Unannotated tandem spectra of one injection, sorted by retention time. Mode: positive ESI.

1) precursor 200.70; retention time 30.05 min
56.048/0.130
57.054/0.073
57.934/0.616
59.929/0.190
61.010/0.123
63.996/0.066
70.064/0.159
71.070/0.081
72.936/0.185
79.020/0.347
97.968/0.123
100.074/0.656
100.988/0.071
101.077/0.444
105.899/0.161
114.089/0.162
115.093/0.145
116.908/0.098
118.907/0.078
119.915/0.510
120.922/0.669
121.911/0.163
122.917/0.260
125.983/0.083
134.917/0.147
134.950/0.078
135.947/1.000
137.941/0.420
148.930/0.071
149.939/0.087
163.953/0.403
165.945/0.190
191.937/0.064
197.063/0.719
198.058/0.507
199.063/0.059

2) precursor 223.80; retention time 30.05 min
61.010/0.090
62.017/0.154
70.064/0.060
79.020/0.178
87.981/0.044
100.075/0.152
100.989/0.059
103.004/1.000
104.005/0.127
105.004/0.139
118.923/0.058
126.959/0.197
127.967/0.409
128.943/0.169
129.948/0.047
130.959/0.202
131.961/0.043
134.952/0.100
135.945/0.062
141.937/0.043
142.938/0.043
142.989/0.804
146.995/0.536
147.996/0.062
148.990/0.072
152.032/0.044
174.004/0.106
174.946/0.115
191.939/0.048
193.940/0.044
196.059/0.393
205.954/0.130
218.031/0.066
219.966/0.043
220.031/0.043
221.000/0.084

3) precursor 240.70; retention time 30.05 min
58.065/0.567
67.052/0.018
79.021/0.016
79.053/0.020
81.069/0.157
84.079/0.048
84.959/0.051
85.972/0.134
95.085/0.021
100.074/0.055
102.969/0.020
114.089/0.018
123.115/0.151
128.944/0.016
130.956/0.033
140.143/0.039
148.960/0.754
149.962/0.125
150.958/0.163
151.894/0.022
152.035/0.018
152.893/0.028
153.891/0.039
162.969/0.016
163.984/1.000
164.984/0.153
165.981/0.216
166.920/0.036
167.916/0.047
168.915/0.105
174.005/0.111
174.948/0.026
196.061/0.372
218.030/0.511
219.026/0.021
220.027/0.026

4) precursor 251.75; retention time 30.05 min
90.902/0.076
92.901/0.051
100.074/0.179
104.928/0.058
114.090/0.079
119.915/0.341
120.923/0.164
121.911/0.150
122.917/0.067
125.000/0.048
130.954/0.055
134.945/0.411
136.934/0.097
152.036/0.053
152.895/0.049
153.891/0.579
154.892/0.049
155.890/0.401
157.887/0.136
159.990/0.048
167.918/0.061
168.914/0.739
169.913/0.066
170.914/1.000
172.911/0.541
174.005/0.288
174.907/0.131
176.000/0.048
189.981/0.080
196.061/0.931
197.062/0.077
218.030/0.797
219.030/0.178
220.028/0.174
234.008/0.519
249.977/0.055

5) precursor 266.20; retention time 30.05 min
61.010/0.066
62.018/0.064
79.020/0.141
100.074/0.217
100.912/0.072
101.949/0.346
104.928/0.048
114.089/0.079
115.935/0.052
117.020/0.087
118.923/0.332
133.946/0.446
134.939/0.274
135.943/0.051
136.919/0.049
136.936/0.091
136.953/0.071
145.947/0.050
150.950/0.055
151.941/0.090
152.035/0.059
179.962/0.179
180.978/0.099
181.953/0.077
191.937/0.092
193.939/0.057
195.945/0.176
196.061/1.000
196.974/0.147
197.065/0.092
197.933/0.057
205.955/0.049
218.029/0.054
249.978/0.412
251.978/0.344
253.977/0.165

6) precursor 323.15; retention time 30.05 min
72.080/0.119
100.075/0.110
101.948/0.067
114.090/0.084
134.939/0.046
148.961/0.074
150.951/0.046
152.943/0.185
154.157/0.043
154.939/0.070
163.983/0.309
164.984/0.054
165.982/0.057
170.914/0.173
172.911/0.141
179.961/0.218
196.061/1.000
197.063/0.084
198.056/0.044
218.031/0.273
219.031/0.057
220.026/0.053
234.007/0.337
241.997/0.106
249.980/0.292
251.980/0.385
253.975/0.183
280.260/0.325
281.264/0.072
296.042/0.072
297.288/0.060
298.269/0.374
299.270/0.067
310.248/0.106
315.295/0.244
316.296/0.054

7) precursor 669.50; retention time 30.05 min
140.141/0.030
196.062/1.000
197.064/0.056
198.058/0.037
218.038/0.193
234.014/0.301
236.013/0.031
249.980/0.057
251.979/0.089
253.975/0.034
296.043/0.047
315.296/0.042
342.259/0.045
391.114/0.132
401.281/0.036
402.098/0.061
410.085/0.037
413.084/0.451
414.085/0.120
415.081/0.104
429.062/0.264
430.063/0.037
445.031/0.172
447.032/0.188
449.029/0.082
451.037/0.035
481.391/0.044
482.380/0.061
529.375/0.313
530.380/0.086
597.329/0.038
608.136/0.105
609.139/0.036
610.136/0.035
624.114/0.104
640.085/0.036

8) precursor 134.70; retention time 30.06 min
50.972/0.405
55.934/0.141
56.963/0.072
57.934/0.159
58.987/0.995
59.929/0.038
61.010/0.090
62.017/0.131
62.989/1.000
63.995/0.051
64.985/0.061
70.957/0.056
72.936/0.325
73.974/0.139
74.937/0.039
74.975/0.417
75.980/0.156
78.012/0.108
81.989/0.235
82.991/0.557
83.990/0.046
84.958/0.147
85.963/0.099
86.954/0.119
86.971/0.043
87.968/0.057
88.973/0.071
90.004/0.054
91.003/0.054
101.997/0.103
102.969/0.102
102.998/0.075
103.969/0.049
103.993/0.072
104.964/0.092
116.907/0.083

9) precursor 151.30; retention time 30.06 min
55.934/0.232
56.048/0.050
57.934/0.573
59.929/0.312
61.011/0.101
61.926/0.107
62.017/0.080
62.989/0.201
64.985/0.044
70.942/0.045
71.928/0.112
72.936/1.000
74.936/0.150
78.011/0.055
84.043/0.046
84.961/0.051
87.905/0.139
100.913/0.045
102.928/0.188
105.906/0.037
116.907/0.130
117.915/0.077
118.907/0.063
119.914/0.095
120.922/0.114
121.910/0.039
122.916/0.062
123.910/0.040
124.914/0.049
130.952/0.074
132.936/0.047
135.026/0.058
135.924/0.045
135.946/0.063
137.942/0.084
139.940/0.067

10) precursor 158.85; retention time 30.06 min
55.956/0.015
56.050/0.044
56.964/0.060
57.935/0.171
58.066/0.065
59.929/0.062
61.010/0.149
61.927/0.011
62.018/0.063
62.988/0.065
63.997/0.558
65.993/0.019
70.066/0.019
76.933/0.024
78.011/0.017
79.020/1.000
80.022/0.018
81.016/0.040
100.073/0.057
102.913/0.023
105.898/0.015
119.916/0.196
120.903/0.010
120.923/0.142
121.910/0.028
122.917/0.015
124.006/0.011
135.945/0.063
137.940/0.023
146.939/0.024
148.928/0.013

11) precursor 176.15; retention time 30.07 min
55.934/0.118
56.942/0.160
57.933/0.156
58.987/0.067
59.929/0.045
61.010/0.065
62.018/0.023
62.987/0.048
63.997/0.045
70.064/0.073
70.958/0.029
72.936/0.213
72.957/0.024
79.020/0.380
94.897/0.047
97.993/0.021
100.912/0.061
101.002/1.000
101.920/0.163
101.948/0.044
101.997/0.061
102.926/0.122
104.928/0.024
117.018/0.047
118.924/0.064
119.916/0.058
120.925/0.110
121.911/0.063
122.919/0.058
130.948/0.033
132.939/0.110
132.958/0.031
134.954/0.747
135.948/0.076
150.923/0.031
174.006/0.035

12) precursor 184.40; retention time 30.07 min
56.048/0.051
57.934/0.035
59.929/0.029
61.010/0.039
62.988/0.023
63.997/0.044
70.064/0.044
79.020/0.175
84.959/0.094
85.963/0.020
91.053/0.039
100.074/0.077
100.988/0.074
101.991/0.035
102.913/0.078
102.968/0.140
103.940/0.052
104.909/0.023
104.928/0.034
104.946/0.018
108.029/0.151
119.000/0.139
119.046/0.020
120.921/0.020
123.038/0.018
130.951/0.201
131.952/0.023
135.945/0.039
136.071/0.020
144.967/0.037
145.971/0.034
174.005/1.000
175.006/0.129
176.002/0.055
179.003/0.053
181.954/0.113

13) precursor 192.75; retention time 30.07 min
55.934/0.013
56.049/0.112
56.964/0.031
57.057/0.046
61.010/0.055
62.018/0.014
63.996/0.015
70.065/0.237
71.071/0.020
72.079/0.036
72.936/0.087
79.020/0.079
84.080/0.025
86.059/0.053
87.067/0.061
88.075/0.014
100.075/1.000
100.913/0.067
101.078/0.031
104.965/0.018
108.010/0.064
114.090/0.280
116.964/0.016
118.923/0.105
119.917/0.089
120.924/0.023
130.949/0.015
132.947/0.024
133.945/0.019
134.026/0.028
146.939/0.035
152.035/0.126
174.005/0.085
175.005/0.068
176.003/0.100
189.983/0.248

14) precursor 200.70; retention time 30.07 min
56.049/0.199
57.934/0.657
59.930/0.284
61.009/0.130
63.997/0.081
70.064/0.183
71.069/0.102
72.936/0.234
79.020/0.374
87.065/0.069
97.967/0.095
100.074/0.660
101.077/0.556
102.924/0.082
105.900/0.151
107.897/0.069
114.092/0.138
115.093/0.084
116.905/0.101
119.915/0.525
120.922/0.741
121.911/0.225
122.920/0.303
125.982/0.083
132.938/0.071
134.917/0.176
135.946/1.000
137.941/0.372
148.928/0.080
150.948/0.073
153.040/0.064
163.953/0.459
165.948/0.162
191.935/0.079
197.064/0.903
198.059/0.615

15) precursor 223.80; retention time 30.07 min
61.010/0.102
62.017/0.142
70.063/0.060
72.935/0.050
79.020/0.234
87.981/0.060
100.074/0.244
100.989/0.053
103.005/0.991
104.006/0.111
105.001/0.121
114.089/0.057
118.923/0.056
126.958/0.166
127.966/0.564
128.945/0.219
129.948/0.049
130.959/0.215
132.947/0.053
134.953/0.106
135.946/0.054
142.989/1.000
146.994/0.579
147.994/0.083
148.990/0.086
150.947/0.047
152.033/0.060
174.003/0.078
174.946/0.098
193.938/0.050
194.043/0.047
196.061/0.422
205.951/0.065
205.978/0.097
218.027/0.059
220.999/0.091

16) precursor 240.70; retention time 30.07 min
58.065/0.614
67.054/0.025
79.020/0.020
79.053/0.023
81.069/0.172
84.079/0.048
84.958/0.055
85.971/0.130
95.084/0.034
100.074/0.053
102.967/0.020
114.089/0.023
123.115/0.151
130.956/0.032
140.141/0.047
148.961/0.772
149.960/0.118
150.958/0.138
151.896/0.025
152.036/0.020
152.893/0.031
153.891/0.052
159.989/0.023
162.969/0.021
163.984/1.000
164.985/0.152
165.982/0.183
166.918/0.047
167.918/0.044
168.915/0.132
174.005/0.124
174.948/0.033
196.061/0.399
218.029/0.493
219.032/0.028
220.027/0.024

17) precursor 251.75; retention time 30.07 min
70.065/0.045
90.901/0.063
92.901/0.050
100.075/0.169
104.928/0.053
114.089/0.085
119.916/0.325
120.923/0.150
121.911/0.139
122.918/0.058
125.000/0.065
130.953/0.047
134.944/0.403
136.934/0.122
152.036/0.072
152.894/0.061
153.891/0.521
155.889/0.351
157.887/0.132
167.917/0.066
168.915/0.735
169.916/0.065
170.914/1.000
172.911/0.511
174.004/0.320
174.906/0.127
176.000/0.058
189.982/0.090
196.062/0.886
197.063/0.075
198.057/0.045
218.030/0.762
219.032/0.165
220.028/0.174
234.007/0.460
249.976/0.048

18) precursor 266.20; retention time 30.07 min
61.010/0.068
62.018/0.066
70.065/0.050
72.936/0.046
79.020/0.170
100.074/0.232
100.913/0.086
101.948/0.332
104.928/0.047
114.089/0.075
115.935/0.067
117.019/0.086
118.923/0.368
133.946/0.416
134.939/0.241
136.920/0.054
136.934/0.094
136.953/0.108
145.948/0.062
150.948/0.055
151.941/0.087
152.034/0.055
179.960/0.176
180.980/0.076
181.952/0.085
191.940/0.083
193.940/0.054
195.943/0.181
196.061/1.000
196.975/0.124
197.064/0.065
197.934/0.074
218.031/0.059
249.977/0.366
251.978/0.351
253.976/0.161

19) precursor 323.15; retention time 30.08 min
72.080/0.053
100.074/0.094
101.949/0.068
114.090/0.080
134.941/0.041
148.959/0.076
150.952/0.039
152.942/0.185
154.157/0.028
154.939/0.067
163.984/0.312
164.985/0.054
165.980/0.064
170.914/0.184
172.910/0.131
174.906/0.034
179.961/0.212
196.061/1.000
197.064/0.082
198.057/0.054
200.161/0.028
218.031/0.277
219.033/0.061
220.030/0.053
230.922/0.035
234.007/0.350
241.996/0.084
249.979/0.239
251.980/0.424
252.983/0.029
253.974/0.171
280.260/0.129
296.043/0.075
298.271/0.143
310.248/0.131
315.297/0.094

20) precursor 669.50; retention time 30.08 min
196.062/1.000
197.064/0.053
198.058/0.036
218.038/0.187
234.015/0.301
236.013/0.031
249.979/0.049
251.979/0.087
253.975/0.035
255.996/0.028
296.043/0.046
342.258/0.033
391.113/0.120
401.280/0.037
402.097/0.056
410.086/0.035
413.084/0.439
414.084/0.118
415.081/0.107
429.061/0.253
430.064/0.034
431.059/0.033
445.031/0.143
447.032/0.176
449.028/0.081
451.037/0.036
481.391/0.046
482.383/0.037
529.375/0.148
530.380/0.045
597.329/0.039
608.136/0.104
609.137/0.033
610.133/0.033
624.114/0.099
640.083/0.028

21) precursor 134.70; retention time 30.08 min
50.972/0.307
55.934/0.113
56.964/0.054
57.934/0.145
58.988/1.000
59.929/0.042
59.986/0.042
61.010/0.079
62.018/0.122
62.989/0.835
63.995/0.061
64.985/0.080
70.956/0.071
72.936/0.271
73.973/0.089
74.937/0.039
74.976/0.375
75.979/0.111
78.012/0.098
81.989/0.187
82.990/0.554
83.992/0.046
84.958/0.096
85.960/0.107
86.956/0.129
87.969/0.058
88.973/0.039
90.004/0.028
91.003/0.046
101.996/0.106
102.969/0.103
102.996/0.068
103.969/0.045
103.993/0.074
104.966/0.085
116.907/0.109

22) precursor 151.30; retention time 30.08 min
55.933/0.198
57.934/0.560
59.930/0.316
61.010/0.105
61.926/0.114
62.018/0.079
62.989/0.276
64.985/0.039
70.941/0.057
71.929/0.133
72.936/1.000
74.936/0.168
78.013/0.077
79.020/0.042
84.043/0.059
84.960/0.052
87.904/0.151
88.913/0.057
100.912/0.049
102.929/0.200
108.027/0.043
116.906/0.129
117.913/0.077
118.906/0.056
119.917/0.078
120.923/0.121
122.917/0.064
123.911/0.045
124.913/0.046
130.950/0.076
132.937/0.054
135.027/0.105
135.926/0.058
135.944/0.089
137.942/0.096
139.937/0.125

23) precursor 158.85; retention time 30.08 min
55.957/0.020
56.049/0.035
56.964/0.086
57.934/0.195
58.064/0.071
59.929/0.073
61.009/0.165
61.927/0.021
62.018/0.057
62.990/0.108
63.997/0.622
64.998/0.012
65.992/0.031
70.063/0.027
76.933/0.017
78.013/0.025
79.020/1.000
80.023/0.025
81.014/0.037
84.956/0.011
85.064/0.012
100.074/0.044
102.912/0.025
104.908/0.011
105.898/0.022
119.916/0.216
120.902/0.011
120.924/0.124
121.912/0.017
122.916/0.021
124.004/0.012
124.914/0.010
135.946/0.095
137.941/0.024
146.937/0.029
148.955/0.011

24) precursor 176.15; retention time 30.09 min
55.933/0.135
56.941/0.167
57.934/0.229
58.987/0.102
59.928/0.068
61.009/0.039
62.017/0.026
63.997/0.034
70.064/0.066
72.936/0.149
79.019/0.336
94.897/0.049
97.992/0.032
98.933/0.028
100.912/0.059
101.002/1.000
101.920/0.146
101.996/0.093
102.927/0.172
103.939/0.021
104.909/0.021
106.919/0.026
117.020/0.030
118.922/0.047
119.916/0.051
119.928/0.022
120.921/0.083
121.911/0.096
122.915/0.023
125.982/0.025
132.937/0.110
134.954/0.706
135.945/0.089
136.936/0.021
163.953/0.028
174.003/0.032

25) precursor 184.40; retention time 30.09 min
56.049/0.060
57.934/0.062
59.930/0.029
61.011/0.043
62.989/0.023
63.996/0.031
70.064/0.049
78.009/0.025
79.020/0.222
84.958/0.117
85.964/0.025
91.052/0.028
100.073/0.058
100.989/0.070
101.998/0.030
102.912/0.088
102.967/0.156
102.998/0.023
103.939/0.063
103.973/0.024
104.907/0.028
104.927/0.046
106.924/0.024
108.028/0.129
119.000/0.147
130.951/0.227
131.950/0.020
135.946/0.037
136.072/0.020
144.965/0.035
145.973/0.030
174.004/1.000
175.006/0.103
176.002/0.052
178.999/0.035
181.951/0.066

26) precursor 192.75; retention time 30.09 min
56.049/0.122
56.964/0.029
57.057/0.035
61.010/0.060
62.018/0.013
63.996/0.017
70.064/0.245
71.070/0.015
72.080/0.027
72.937/0.068
79.020/0.070
84.079/0.037
86.059/0.058
87.066/0.055
88.073/0.017
96.079/0.012
100.074/1.000
100.913/0.058
101.077/0.034
102.970/0.012
108.009/0.066
114.090/0.261
118.922/0.083
119.917/0.087
120.924/0.024
130.949/0.017
132.947/0.023
133.947/0.018
134.023/0.031
134.976/0.013
146.939/0.032
152.035/0.120
174.003/0.087
175.006/0.098
176.002/0.094
189.982/0.195

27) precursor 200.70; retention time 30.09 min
56.049/0.166
57.934/0.565
59.930/0.246
61.009/0.099
70.064/0.138
71.068/0.068
72.936/0.172
79.020/0.382
97.968/0.086
100.074/0.632
100.987/0.056
101.078/0.401
105.901/0.124
107.896/0.085
113.961/0.056
114.087/0.111
115.091/0.099
116.906/0.066
118.909/0.062
119.917/0.416
120.923/0.482
121.911/0.167
122.919/0.271
132.940/0.064
134.918/0.122
134.974/0.058
135.946/1.000
137.942/0.471
148.928/0.064
149.941/0.061
150.948/0.077
163.952/0.357
165.947/0.145
191.935/0.054
197.063/0.572
198.059/0.490

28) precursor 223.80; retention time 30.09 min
61.011/0.098
62.017/0.124
70.064/0.044
72.938/0.042
79.020/0.164
87.981/0.049
100.073/0.154
100.990/0.055
103.005/1.000
104.006/0.131
105.001/0.120
114.092/0.052
118.923/0.049
126.958/0.133
127.965/0.428
128.944/0.150
129.950/0.052
130.958/0.216
134.953/0.101
141.940/0.053
142.990/0.798
143.993/0.041
146.994/0.527
147.995/0.089
148.992/0.113
152.035/0.060
174.005/0.089
174.947/0.098
196.060/0.319
203.141/0.076
205.953/0.111
218.031/0.068
219.174/0.087
219.962/0.041
220.033/0.057
220.998/0.061

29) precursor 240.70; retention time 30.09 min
57.070/0.019
58.065/0.581
70.063/0.018
79.019/0.019
79.052/0.024
81.069/0.159
84.080/0.042
84.958/0.050
85.971/0.117
95.085/0.022
100.074/0.061
114.088/0.021
123.115/0.142
130.953/0.034
140.141/0.046
148.961/0.796
149.961/0.122
150.957/0.117
151.894/0.026
152.034/0.020
152.893/0.027
153.892/0.043
159.989/0.019
162.971/0.018
163.984/1.000
164.984/0.129
165.980/0.163
166.919/0.034
167.918/0.041
168.914/0.100
174.004/0.108
174.949/0.025
196.060/0.341
218.031/0.465
219.028/0.034
220.026/0.024

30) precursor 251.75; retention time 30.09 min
90.902/0.070
92.901/0.061
100.075/0.146
104.928/0.053
114.090/0.085
119.916/0.319
120.923/0.157
121.911/0.141
122.918/0.068
124.998/0.051
130.953/0.061
134.944/0.393
136.934/0.093
152.035/0.060
152.892/0.052
153.891/0.594
154.891/0.047
155.889/0.386
157.888/0.122
167.917/0.053
168.915/0.745
169.916/0.060
170.914/1.000
172.911/0.501
174.004/0.291
174.906/0.137
175.004/0.046
176.001/0.068
189.982/0.083
196.062/0.858
197.064/0.059
218.031/0.761
219.032/0.179
220.028/0.161
234.007/0.492
249.975/0.051

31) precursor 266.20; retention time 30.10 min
61.010/0.085
62.018/0.049
79.021/0.143
100.074/0.221
100.913/0.077
101.948/0.327
104.929/0.054
114.090/0.061
115.935/0.067
117.019/0.086
118.923/0.343
133.946/0.370
134.939/0.239
136.932/0.067
136.952/0.099
145.947/0.057
150.951/0.061
151.940/0.105
152.035/0.058
165.934/0.045
179.960/0.154
180.980/0.074
181.953/0.062
191.938/0.112
193.936/0.045
195.945/0.165
196.061/1.000
196.975/0.113
197.062/0.065
197.932/0.068
198.060/0.044
205.955/0.053
218.030/0.060
249.977/0.372
251.979/0.368
253.975/0.128

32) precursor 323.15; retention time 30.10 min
100.074/0.088
101.948/0.068
114.089/0.075
134.940/0.052
148.959/0.068
150.951/0.050
152.943/0.176
154.940/0.067
163.984/0.305
164.986/0.051
165.981/0.054
170.915/0.179
172.912/0.132
174.908/0.036
179.960/0.206
191.939/0.030
196.061/1.000
197.063/0.074
198.055/0.044
200.161/0.093
218.030/0.258
219.030/0.044
220.028/0.060
230.923/0.030
234.007/0.356
241.996/0.083
249.978/0.264
251.979/0.386
253.975/0.148
280.260/0.044
296.043/0.076
298.268/0.053
310.249/0.137
311.249/0.028
313.190/0.037
315.297/0.030

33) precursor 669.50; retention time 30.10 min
196.062/1.000
197.063/0.055
198.059/0.037
218.038/0.201
219.171/0.036
234.014/0.309
236.013/0.033
249.979/0.059
251.980/0.087
253.975/0.037
296.043/0.051
391.114/0.126
401.281/0.041
402.098/0.057
410.085/0.032
413.084/0.436
414.085/0.114
415.081/0.102
429.062/0.253
430.064/0.036
431.060/0.032
445.031/0.170
446.036/0.029
447.031/0.179
448.034/0.028
449.028/0.079
451.038/0.034
481.392/0.048
529.375/0.071
597.330/0.042
608.138/0.100
609.138/0.033
610.135/0.032
624.112/0.099
640.084/0.035
641.354/0.031

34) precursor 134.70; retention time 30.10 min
50.972/0.333
51.972/0.032
55.934/0.119
56.964/0.050
57.935/0.136
58.988/1.000
59.929/0.046
59.986/0.038
61.009/0.096
62.017/0.110
62.990/0.885
64.985/0.077
70.956/0.066
72.936/0.333
73.974/0.122
74.937/0.039
74.977/0.370
75.980/0.131
78.012/0.130
81.990/0.241
82.991/0.552
83.992/0.039
84.958/0.135
85.961/0.111
86.956/0.101
88.973/0.035
90.005/0.039
91.003/0.054
101.997/0.101
102.969/0.115
102.996/0.071
103.968/0.048
103.993/0.069
104.966/0.086
116.907/0.089
120.923/0.035

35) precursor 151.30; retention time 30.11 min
55.934/0.220
56.049/0.056
57.934/0.546
59.929/0.292
61.010/0.126
61.927/0.111
62.018/0.072
62.990/0.218
70.942/0.047
71.928/0.117
72.937/1.000
74.934/0.142
78.012/0.056
84.044/0.047
87.906/0.144
88.912/0.053
100.911/0.057
102.928/0.198
103.938/0.047
108.027/0.040
116.907/0.141
117.915/0.092
118.906/0.070
119.913/0.050
120.922/0.090
121.911/0.051
122.918/0.052
123.908/0.041
124.916/0.051
130.950/0.056
132.939/0.059
135.027/0.077
135.926/0.046
135.946/0.072
137.941/0.077
139.939/0.076

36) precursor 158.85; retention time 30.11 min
55.956/0.019
56.049/0.022
56.964/0.067
57.934/0.144
58.065/0.065
59.930/0.064
61.009/0.135
61.928/0.015
62.018/0.055
62.989/0.090
63.997/0.537
65.995/0.022
70.065/0.016
72.956/0.010
74.937/0.015
76.932/0.014
78.011/0.025
79.020/1.000
80.022/0.025
81.017/0.040
100.074/0.035
102.914/0.016
105.901/0.025
116.970/0.011
119.916/0.155
120.922/0.098
121.909/0.021
122.921/0.014
123.908/0.015
124.005/0.011
135.944/0.073
137.942/0.026
146.939/0.040
148.929/0.012

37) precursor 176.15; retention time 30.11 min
55.934/0.149
56.049/0.026
56.941/0.181
57.933/0.169
58.987/0.042
59.930/0.041
61.012/0.081
62.016/0.035
62.990/0.026
63.996/0.045
70.064/0.059
72.937/0.184
79.020/0.373
85.964/0.038
94.898/0.043
97.994/0.025
98.970/0.030
100.911/0.045
101.002/1.000
101.919/0.119
101.949/0.027
101.995/0.089
102.912/0.022
102.927/0.122
102.995/0.027
117.021/0.045
118.923/0.061
119.915/0.065
120.925/0.102
121.910/0.064
122.919/0.045
130.949/0.027
132.936/0.081
134.953/0.717
135.946/0.060
163.951/0.025

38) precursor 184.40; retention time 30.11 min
56.049/0.066
57.934/0.043
59.930/0.020
61.009/0.041
62.990/0.025
63.997/0.030
70.065/0.046
79.021/0.173
84.959/0.095
85.963/0.022
91.052/0.031
100.073/0.063
100.989/0.076
101.993/0.026
102.913/0.077
102.968/0.134
103.941/0.069
103.972/0.020
104.909/0.021
104.926/0.043
108.028/0.114
119.001/0.147
119.045/0.020
119.915/0.017
130.951/0.223
135.947/0.038
136.070/0.019
137.941/0.018
144.967/0.022
145.972/0.034
159.989/0.019
174.005/1.000
175.004/0.127
176.001/0.032
179.000/0.057
181.952/0.068

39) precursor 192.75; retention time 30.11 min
55.934/0.012
56.049/0.114
56.964/0.028
57.057/0.040
61.010/0.051
62.016/0.012
63.998/0.012
70.065/0.223
72.080/0.028
72.937/0.053
79.021/0.073
84.080/0.030
86.060/0.054
87.066/0.050
88.072/0.016
100.075/1.000
100.913/0.051
100.989/0.012
101.079/0.025
104.966/0.014
108.009/0.058
114.090/0.311
118.923/0.092
119.917/0.080
120.924/0.028
130.950/0.019
131.950/0.015
132.948/0.020
133.946/0.021
134.025/0.027
146.939/0.038
152.035/0.147
174.005/0.087
175.006/0.074
176.001/0.095
189.982/0.192

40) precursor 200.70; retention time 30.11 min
56.049/0.204
57.934/0.675
59.929/0.225
61.010/0.157
63.997/0.068
70.065/0.182
71.068/0.091
72.935/0.211
79.020/0.386
97.966/0.079
100.075/0.777
100.987/0.084
101.077/0.603
102.927/0.084
105.900/0.162
107.895/0.089
114.088/0.134
115.094/0.127
116.906/0.116
118.906/0.072
119.916/0.518
120.924/0.628
121.911/0.183
122.918/0.278
125.981/0.106
132.941/0.078
134.916/0.174
135.946/0.943
137.942/0.395
148.927/0.076
149.941/0.068
150.949/0.087
163.953/0.424
165.947/0.167
197.062/1.000
198.058/0.590

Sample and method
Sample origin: Brachypodium distachyon
Acquired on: TripleTOF 6600
Preparation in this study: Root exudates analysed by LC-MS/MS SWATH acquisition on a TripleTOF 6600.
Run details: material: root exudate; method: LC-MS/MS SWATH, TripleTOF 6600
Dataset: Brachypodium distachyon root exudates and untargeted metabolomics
